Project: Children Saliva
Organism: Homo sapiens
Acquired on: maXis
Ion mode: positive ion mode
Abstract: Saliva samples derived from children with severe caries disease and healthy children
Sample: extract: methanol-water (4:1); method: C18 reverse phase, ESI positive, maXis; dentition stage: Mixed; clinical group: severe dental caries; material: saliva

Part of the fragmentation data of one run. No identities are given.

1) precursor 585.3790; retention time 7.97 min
m/z 243.0970(5%), 261.1713(4%), 289.2945(4%), 301.9558(4%), 317.1547(5%), 348.8831(4%), 357.2021(4%), 363.1738(5%), 417.1855(4%), 429.2813(4%), 463.2687(4%), 524.4116(6%), 529.3687(4%), 531.3092(4%), 547.3915(4%), 582.5730(6%), 583.3728(5%), 585.3777(100%).

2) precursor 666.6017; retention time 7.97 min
m/z 121.0129(21%), 153.0013(4%), 159.0481(3%), 171.0158(13%), 271.1637(3%), 271.9895(4%), 282.0497(3%), 373.3016(6%), 391.3036(30%), 392.3063(9%), 414.3189(4%), 495.2729(3%), 608.2476(4%), 625.5801(5%), 643.5879(100%), 644.5871(47%), 645.5885(18%).

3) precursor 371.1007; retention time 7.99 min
m/z 143.0962(10%), 169.0293(9%), 209.0123(13%), 250.9619(11%), 265.0290(8%), 266.9962(23%), 277.2911(7%), 281.0506(8%), 285.0041(22%), 286.0071(16%), 287.0052(15%), 311.2989(7%), 353.3347(11%), 355.0689(100%), 356.0760(28%), 357.0599(13%), 369.2961(8%), 371.0980(27%).

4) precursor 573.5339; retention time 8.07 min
m/z 95.0123(4%), 124.1234(4%), 139.1162(4%), 178.9983(4%), 193.0162(4%), 228.9998(5%), 238.9647(4%), 291.0946(4%), 323.1014(4%), 345.2451(5%), 355.2771(4%), 461.3082(5%), 500.4485(13%), 541.0198(4%), 570.3885(5%), 571.3823(6%), 571.5287(15%), 573.5354(100%).

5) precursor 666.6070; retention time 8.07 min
m/z 121.0155(10%), 137.0057(16%), 153.0039(9%), 171.0012(10%), 171.0126(11%), 205.0815(7%), 391.3036(42%), 392.3122(15%), 407.2898(8%), 495.2624(10%), 626.5701(8%), 643.5930(100%), 644.5917(62%), 645.5918(24%), 646.5942(16%), 647.6025(7%), 663.4553(13%), 664.4514(23%).

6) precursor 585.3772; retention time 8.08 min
m/z 136.0475(3%), 172.0732(4%), 217.0530(3%), 229.1993(3%), 286.0819(3%), 289.2048(3%), 313.1852(4%), 373.3785(3%), 401.1906(5%), 464.9893(4%), 509.3077(4%), 513.4427(4%), 542.2477(3%), 566.0746(3%), 568.3799(3%), 583.3620(69%), 583.4480(5%), 585.3748(100%).

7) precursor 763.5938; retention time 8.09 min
m/z 164.9799(7%), 179.0000(32%), 184.0719(57%), 194.9932(10%), 224.9876(8%), 239.0005(10%), 241.0012(12%), 433.2982(47%), 434.3017(15%), 601.4850(100%), 602.4869(49%), 603.4827(23%), 745.5839(20%), 746.5924(13%), 747.5917(11%), 748.5723(7%), 760.5410(7%), 761.5936(9%).

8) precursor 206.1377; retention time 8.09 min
m/z 113.0589(12%), 123.1257(8%), 143.1260(7%), 149.0580(10%), 171.1237(10%), 188.1440(11%), 206.1372(100%).

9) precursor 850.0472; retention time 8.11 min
m/z 184.0759(42%), 212.1364(7%), 217.1591(8%), 238.9645(14%), 260.1612(13%), 450.2961(8%), 563.4828(8%), 583.9655(9%), 591.5027(10%), 613.3589(8%), 655.9680(9%), 675.9776(12%), 808.0013(100%), 808.9985(24%), 846.6694(9%), 846.7055(11%), 848.5203(8%), 850.0401(28%).

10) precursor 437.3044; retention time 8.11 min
m/z 94.0790(5%), 141.0877(5%), 166.9812(5%), 177.0582(5%), 180.9989(8%), 214.9921(7%), 221.1823(4%), 223.1528(5%), 231.9958(5%), 248.0218(6%), 312.1735(9%), 338.1908(5%), 372.2589(7%), 419.9510(6%), 421.3171(5%), 434.3009(5%), 435.3148(20%), 437.3085(100%).

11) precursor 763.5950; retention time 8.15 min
m/z 179.0001(22%), 184.0742(23%), 194.9935(8%), 197.0104(10%), 224.9902(13%), 239.0054(9%), 240.9826(6%), 433.2919(34%), 434.2955(9%), 493.2755(6%), 601.4844(100%), 602.4869(34%), 603.4836(20%), 677.4762(7%), 745.5836(17%), 746.5747(10%), 747.5769(6%), 763.6021(10%).

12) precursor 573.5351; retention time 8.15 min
m/z 111.1129(7%), 139.1180(5%), 213.0051(7%), 215.0023(5%), 224.9832(5%), 229.0359(6%), 231.0578(5%), 257.0114(6%), 283.2317(5%), 313.2404(6%), 314.1497(5%), 482.4388(6%), 498.4109(6%), 500.4507(26%), 501.4519(6%), 571.4412(5%), 571.5148(7%), 573.5367(100%).

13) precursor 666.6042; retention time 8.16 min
m/z 121.0138(28%), 137.0085(10%), 153.0001(7%), 154.0067(5%), 155.0224(7%), 313.2763(6%), 373.2974(7%), 391.3018(45%), 392.3027(11%), 415.3327(7%), 625.5792(17%), 643.5893(100%), 644.5894(49%), 645.5863(28%), 646.5943(7%), 663.4105(15%), 664.4167(7%), 664.4662(6%).

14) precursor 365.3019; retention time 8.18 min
m/z 93.0707(28%), 95.0840(28%), 113.1289(25%), 125.0945(30%), 125.1287(24%), 137.0553(20%), 180.9991(16%), 200.9814(11%), 220.1730(30%), 230.9899(39%), 231.1746(13%), 234.1159(17%), 253.2127(23%), 301.9793(16%), 305.2494(13%), 324.3219(15%), 363.2877(26%), 365.3039(100%).

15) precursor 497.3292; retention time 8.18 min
m/z 80.0322(7%), 121.0180(8%), 123.1181(7%), 153.0013(11%), 172.1156(6%), 208.1500(7%), 218.1680(6%), 257.1193(6%), 292.1693(8%), 313.1788(17%), 313.2148(7%), 320.1112(5%), 475.3900(19%), 476.4027(8%), 477.4361(10%), 495.2990(22%), 495.5664(7%), 497.3240(100%).

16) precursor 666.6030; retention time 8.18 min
m/z 121.0140(13%), 122.0123(3%), 137.0075(20%), 153.0024(9%), 155.0211(4%), 171.0169(6%), 173.0114(4%), 373.2863(5%), 391.3052(21%), 392.3136(3%), 393.3181(4%), 414.3259(7%), 625.5675(3%), 643.5876(100%), 644.5878(41%), 645.5906(17%), 663.4274(13%), 664.4177(10%).

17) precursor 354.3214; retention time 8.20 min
m/z 75.0290(16%), 88.0765(22%), 95.0148(20%), 95.0829(17%), 103.0563(16%), 149.1210(14%), 153.1662(15%), 165.1627(22%), 175.1479(20%), 310.3487(19%), 311.3526(24%), 312.3239(33%), 313.2928(87%), 314.2971(13%), 326.3217(19%), 327.2650(20%), 331.3027(100%), 332.2957(18%).

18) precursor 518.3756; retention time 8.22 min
m/z 249.0663(29%), 250.0707(5%), 305.1301(23%), 306.1295(7%), 361.1929(59%), 362.1971(17%), 417.2586(34%), 418.2569(15%), 473.3179(100%), 474.3217(32%), 475.3203(7%), 518.3762(37%).

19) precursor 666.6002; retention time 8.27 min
m/z 121.0135(8%), 137.0082(7%), 373.2963(4%), 391.3052(14%), 392.3050(8%), 625.5856(5%), 643.5871(100%), 644.5892(52%), 645.5911(13%), 646.5816(3%), 664.4439(3%).

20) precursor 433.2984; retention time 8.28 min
m/z 127.1537(10%), 175.1161(10%), 179.0008(13%), 181.0088(11%), 194.9932(11%), 196.9754(19%), 197.0146(13%), 202.0264(8%), 214.9837(18%), 229.9954(10%), 244.0029(9%), 281.1149(9%), 379.7652(8%), 412.2642(11%), 415.3217(21%), 419.2677(9%), 431.3898(11%), 433.2975(100%).

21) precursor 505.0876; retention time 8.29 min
m/z 95.0889(14%), 132.9946(14%), 167.0593(22%), 274.2713(14%), 384.9512(25%), 385.9427(16%), 387.9541(16%), 400.9381(13%), 400.9806(43%), 401.0064(18%), 402.9830(38%), 403.9642(13%), 418.9852(45%), 419.9954(44%), 420.9944(37%), 489.0553(100%), 490.0654(62%), 491.0605(17%).

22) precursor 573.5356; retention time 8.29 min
m/z 113.0714(5%), 123.1148(8%), 143.0185(6%), 195.0858(5%), 240.9899(5%), 305.2413(5%), 341.1593(5%), 343.1932(5%), 351.3522(5%), 365.2061(4%), 434.4084(8%), 499.4450(6%), 500.4480(19%), 501.4361(5%), 502.4722(12%), 571.4075(13%), 571.5289(6%), 573.5356(100%).

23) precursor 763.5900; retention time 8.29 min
m/z 164.9861(9%), 179.0007(12%), 184.0737(15%), 194.9994(9%), 213.0076(12%), 229.0015(7%), 239.0028(7%), 249.0802(12%), 267.0901(9%), 433.2997(69%), 434.3011(13%), 601.4850(100%), 602.4865(51%), 603.4871(22%), 677.4902(7%), 745.5876(21%), 746.5963(11%), 747.5761(7%).

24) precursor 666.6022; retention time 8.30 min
m/z 121.0133(26%), 122.0140(3%), 137.0094(17%), 153.0027(6%), 171.0148(17%), 373.3020(4%), 374.2899(3%), 391.3055(30%), 392.3120(10%), 414.3248(4%), 625.5690(3%), 626.5794(3%), 643.5886(100%), 644.5915(52%), 645.5937(16%), 646.5960(4%), 663.4395(3%).

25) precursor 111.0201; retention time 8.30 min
m/z 110.0696(100%), 110.2283(3%), 110.8153(6%), 111.0655(19%), 111.0904(32%).

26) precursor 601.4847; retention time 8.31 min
m/z 164.9832(7%), 178.9984(13%), 180.0032(5%), 180.9813(6%), 194.9953(10%), 195.9936(3%), 196.9754(4%), 197.0120(8%), 198.9882(3%), 213.0079(14%), 214.0081(6%), 228.9999(8%), 267.0892(10%), 281.1046(6%), 283.0835(3%), 299.0841(4%), 435.2741(3%), 601.4882(100%).

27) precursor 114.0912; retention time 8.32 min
m/z 113.0718(11%), 114.0918(100%), 114.1292(3%), 114.4174(2%).

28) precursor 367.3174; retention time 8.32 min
m/z 123.1148(6%), 125.0222(6%), 181.1599(4%), 190.1621(3%), 195.1398(3%), 201.1302(6%), 211.1689(4%), 219.2030(4%), 252.1309(4%), 312.3234(6%), 349.2655(3%), 349.3018(6%), 350.1672(3%), 365.1346(4%), 365.1967(6%), 365.2716(6%), 365.3742(3%), 367.3167(100%).

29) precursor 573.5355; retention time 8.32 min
m/z 123.1150(13%), 150.1039(3%), 153.1579(4%), 199.1120(3%), 224.9895(4%), 228.9986(3%), 434.3996(3%), 435.4036(6%), 500.4465(14%), 501.4309(5%), 502.4612(8%), 503.4599(4%), 533.3832(4%), 539.4270(4%), 555.4155(5%), 571.3904(8%), 571.5142(6%), 573.5356(100%).

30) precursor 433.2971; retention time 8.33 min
m/z 164.9819(29%), 165.9849(19%), 166.0198(13%), 179.0013(16%), 179.9958(14%), 180.9823(26%), 196.9927(14%), 198.9915(15%), 213.0076(17%), 214.0060(14%), 214.9835(18%), 228.9979(24%), 233.9955(14%), 267.0920(23%), 414.3817(13%), 428.2086(14%), 431.1810(13%), 433.2988(100%).

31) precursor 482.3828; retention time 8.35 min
m/z 95.0520(10%), 95.0876(12%), 193.1582(11%), 195.1361(100%), 195.1684(11%), 195.1958(10%), 196.1394(17%), 209.1565(9%), 237.1597(13%), 255.1586(80%), 256.1577(13%), 339.3385(11%), 351.1943(14%), 385.3238(10%), 422.4417(10%), 423.3456(96%), 424.3500(93%), 463.4319(11%).

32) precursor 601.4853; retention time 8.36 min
m/z 164.9857(10%), 179.0012(26%), 179.9982(4%), 180.9812(5%), 194.9932(12%), 196.9895(4%), 197.0155(10%), 210.9915(4%), 213.0052(16%), 214.0060(6%), 228.9996(16%), 236.0178(4%), 249.0788(4%), 263.1003(4%), 281.1041(8%), 283.0865(4%), 599.5464(4%), 601.4848(100%).

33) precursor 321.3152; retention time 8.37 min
m/z 85.0660(31%), 109.1020(9%), 137.0604(17%), 280.0926(10%), 319.2568(36%), 321.3184(100%).

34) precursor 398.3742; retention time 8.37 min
m/z 93.0672(4%), 114.0897(13%), 114.1279(4%), 125.0959(4%), 136.1250(5%), 167.1819(6%), 223.1680(4%), 229.0070(4%), 303.2970(10%), 321.3072(4%), 338.2583(6%), 338.3413(100%), 339.3452(24%), 340.3426(4%), 347.1523(4%), 360.2664(4%), 379.3179(5%), 396.3209(5%).

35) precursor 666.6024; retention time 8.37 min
m/z 121.0137(8%), 122.0130(4%), 137.0085(18%), 153.0034(10%), 171.0135(9%), 173.0056(3%), 373.2916(5%), 391.3073(28%), 392.3112(6%), 393.3044(4%), 407.2954(3%), 625.5759(5%), 626.5977(4%), 643.5878(100%), 644.5922(44%), 645.5891(17%), 646.5845(6%), 666.6041(3%).

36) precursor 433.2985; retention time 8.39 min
m/z 127.9995(8%), 164.9907(16%), 179.0060(25%), 180.0043(14%), 194.9910(18%), 196.9768(17%), 197.1875(9%), 210.9714(8%), 213.0102(19%), 214.0019(12%), 216.0077(9%), 227.1173(9%), 281.1037(19%), 334.1891(9%), 359.2776(8%), 360.2827(9%), 421.2758(12%), 433.3003(100%).

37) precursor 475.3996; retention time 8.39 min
m/z 102.0574(26%), 111.0771(26%), 121.0137(29%), 165.1628(31%), 171.0108(64%), 196.9727(34%), 218.1611(36%), 221.1034(27%), 225.0506(24%), 251.0481(49%), 390.2893(24%), 397.3348(22%), 429.3930(24%), 433.2900(26%), 433.3595(25%), 473.3374(27%), 473.3954(34%), 475.4056(100%).

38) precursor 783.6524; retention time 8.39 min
m/z 179.0024(89%), 180.0020(22%), 184.0757(29%), 194.9942(58%), 197.0110(25%), 213.0055(56%), 214.9910(25%), 224.9910(20%), 229.0042(61%), 263.0936(25%), 281.1063(41%), 282.1124(20%), 297.0985(21%), 533.3862(58%), 534.3865(23%), 767.6465(21%), 768.6305(21%), 783.6535(100%).

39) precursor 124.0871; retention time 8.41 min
m/z 105.9534(6%), 124.0878(100%).

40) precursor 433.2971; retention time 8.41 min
m/z 123.0427(7%), 164.9822(17%), 179.0087(7%), 180.9814(11%), 194.9962(13%), 197.0131(8%), 198.0141(12%), 212.9780(7%), 219.1714(7%), 229.0013(7%), 230.9935(7%), 249.0810(7%), 268.2593(7%), 283.0896(10%), 392.2781(10%), 431.3446(11%), 431.4031(7%), 433.2981(100%).

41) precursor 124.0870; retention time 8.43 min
m/z 123.0911(2%), 123.8302(2%), 123.9634(19%), 123.9826(4%), 124.0399(3%), 124.0873(100%), 124.1129(4%).

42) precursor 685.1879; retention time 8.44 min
m/z 223.0640(53%), 266.9989(34%), 281.0520(22%), 285.0096(34%), 299.0624(30%), 341.0191(35%), 355.0697(100%), 356.0711(26%), 359.0299(31%), 371.0997(97%), 372.1047(32%), 373.0992(21%), 429.0913(67%), 430.0914(30%), 431.0876(18%), 445.1192(86%), 446.1277(22%), 447.1164(19%).

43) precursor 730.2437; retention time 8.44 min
m/z 117.0921(39%), 149.0420(26%), 149.1437(24%), 184.0723(38%), 223.0580(41%), 228.9999(34%), 229.9974(29%), 335.2737(32%), 371.0985(56%), 372.0906(25%), 445.1237(30%), 463.2511(25%), 561.5616(24%), 571.3959(24%), 673.0389(24%), 710.7038(24%), 728.5900(100%), 730.2450(87%).

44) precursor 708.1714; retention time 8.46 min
m/z 127.0838(14%), 175.1322(20%), 211.0232(12%), 225.0696(17%), 283.0858(20%), 307.2504(15%), 336.3332(13%), 343.0156(14%), 365.2448(15%), 369.3853(17%), 371.0943(14%), 375.1546(16%), 461.3410(19%), 484.3748(16%), 563.5439(13%), 689.4360(13%), 705.4828(15%), 708.1746(100%).

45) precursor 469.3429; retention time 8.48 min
m/z 197.0722(7%), 227.0733(5%), 245.0937(24%), 246.0959(5%), 270.2512(4%), 283.1435(7%), 301.1558(100%), 301.2125(4%), 302.1548(21%), 303.1635(4%), 467.5310(3%), 469.3438(93%).

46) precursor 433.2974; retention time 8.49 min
m/z 130.0784(8%), 153.0024(10%), 164.9868(30%), 179.0041(30%), 179.9978(11%), 181.9801(13%), 195.9940(15%), 196.9749(9%), 197.0123(18%), 198.9922(11%), 212.9724(13%), 246.2199(8%), 283.2206(10%), 356.3421(10%), 389.2859(12%), 420.7672(9%), 431.2842(11%), 433.2972(100%).

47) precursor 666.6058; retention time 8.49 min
m/z 121.0133(26%), 137.0061(14%), 153.0031(23%), 171.0136(17%), 341.0196(3%), 373.2954(9%), 391.3052(35%), 392.3041(9%), 429.0855(6%), 571.9974(4%), 625.5795(7%), 626.5682(3%), 643.5885(100%), 644.5867(54%), 645.5870(20%), 646.5901(6%), 649.0429(3%), 666.6063(7%).

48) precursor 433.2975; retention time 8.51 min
m/z 164.9836(19%), 179.0000(20%), 180.0114(9%), 180.9819(14%), 194.9929(9%), 196.9775(10%), 197.0088(27%), 198.9918(18%), 213.0052(11%), 229.0068(9%), 236.0220(12%), 249.0765(8%), 251.1178(8%), 268.0965(10%), 344.0066(8%), 360.2610(9%), 374.3605(9%), 433.2986(100%).

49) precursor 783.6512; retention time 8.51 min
m/z 178.9992(24%), 194.9938(32%), 195.9978(13%), 197.0115(13%), 198.0090(9%), 210.9909(10%), 213.0066(16%), 229.0010(23%), 263.0968(10%), 281.1028(17%), 433.2948(10%), 449.2935(13%), 533.3839(47%), 601.4811(12%), 767.6170(11%), 767.6545(9%), 781.4901(11%), 783.6511(100%).

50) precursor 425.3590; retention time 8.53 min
m/z 103.0721(8%), 107.0842(5%), 123.0419(4%), 139.1495(6%), 167.0562(9%), 169.0366(6%), 169.2034(4%), 184.0737(10%), 255.0751(6%), 258.0360(5%), 261.1932(5%), 263.2457(6%), 336.3345(5%), 362.9948(7%), 365.3721(6%), 405.3193(4%), 423.3439(6%), 425.3605(100%).

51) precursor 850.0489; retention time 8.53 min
m/z 149.0456(7%), 184.0725(9%), 194.9973(6%), 219.1737(5%), 240.9653(6%), 248.9210(6%), 268.9744(6%), 513.3419(6%), 591.4957(5%), 655.9630(5%), 675.9770(8%), 807.9967(100%), 808.0756(6%), 809.0131(12%), 810.0070(9%), 846.6605(6%), 847.6912(8%), 850.0500(22%).

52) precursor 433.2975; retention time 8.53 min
m/z 99.1185(8%), 109.1049(7%), 111.1121(8%), 139.0081(9%), 178.9989(57%), 180.9774(11%), 197.0118(11%), 198.9916(15%), 205.0565(8%), 213.2029(11%), 229.9998(13%), 236.2659(7%), 250.0774(8%), 270.9953(7%), 280.0912(8%), 431.3744(10%), 431.4218(7%), 433.3017(100%).

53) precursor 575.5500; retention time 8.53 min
m/z 123.1192(10%), 212.0798(4%), 220.9488(5%), 225.9881(7%), 239.0036(6%), 240.9829(10%), 299.1108(4%), 309.0910(5%), 384.9539(5%), 423.1783(4%), 474.4685(10%), 500.4489(10%), 501.4435(8%), 502.4633(16%), 503.4650(12%), 509.3066(4%), 573.5394(23%), 575.5486(100%).

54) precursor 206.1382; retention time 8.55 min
m/z 170.1177(86%), 179.1561(100%), 183.9847(35%), 188.1033(97%), 188.1218(49%).

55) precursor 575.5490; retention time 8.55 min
m/z 117.0869(6%), 123.1160(23%), 180.9696(6%), 224.9923(6%), 239.0065(11%), 240.9825(9%), 255.0010(12%), 409.1681(9%), 413.4060(6%), 436.4155(10%), 437.4251(8%), 500.4377(14%), 502.4614(14%), 502.5466(6%), 535.3334(7%), 573.4612(7%), 573.5361(17%), 575.5489(100%).

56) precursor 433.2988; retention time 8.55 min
m/z 120.9956(9%), 164.9870(29%), 166.9839(5%), 179.0011(31%), 180.0005(8%), 183.9995(6%), 194.9944(20%), 196.9734(9%), 197.0108(17%), 210.9982(8%), 215.9893(7%), 217.2118(5%), 229.0026(21%), 281.1075(10%), 409.3125(5%), 431.2794(6%), 431.7892(7%), 433.3002(100%).

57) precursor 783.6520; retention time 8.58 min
m/z 179.0025(51%), 194.9964(30%), 196.9746(28%), 197.0094(42%), 210.9940(29%), 213.0041(39%), 214.9855(30%), 229.0001(48%), 230.0004(28%), 281.1079(32%), 449.2935(41%), 450.2992(24%), 533.3867(44%), 534.3892(40%), 767.6125(27%), 768.6312(30%), 780.8329(21%), 783.6494(100%).

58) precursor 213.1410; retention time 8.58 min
m/z 121.1022(14%), 173.1192(9%), 195.1313(38%), 196.1338(9%), 213.1418(100%).

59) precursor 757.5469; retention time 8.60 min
m/z 238.9720(9%), 239.0034(100%), 240.0044(12%), 252.9790(27%), 255.0004(27%), 257.0092(10%), 270.9945(32%), 323.0960(17%), 339.0886(21%), 340.0888(10%), 407.1937(15%), 423.1906(15%), 425.2031(13%), 426.2034(12%), 509.2944(28%), 677.4811(21%), 679.4778(12%), 757.5479(70%).

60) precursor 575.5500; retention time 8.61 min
m/z 123.1194(13%), 153.1602(5%), 165.0465(5%), 194.9952(7%), 224.9865(16%), 236.1847(6%), 238.9710(5%), 310.0890(6%), 323.0954(6%), 436.4133(7%), 500.4489(8%), 502.4570(20%), 509.2914(7%), 535.3229(7%), 572.3903(6%), 573.3289(8%), 573.5316(38%), 575.5493(100%).
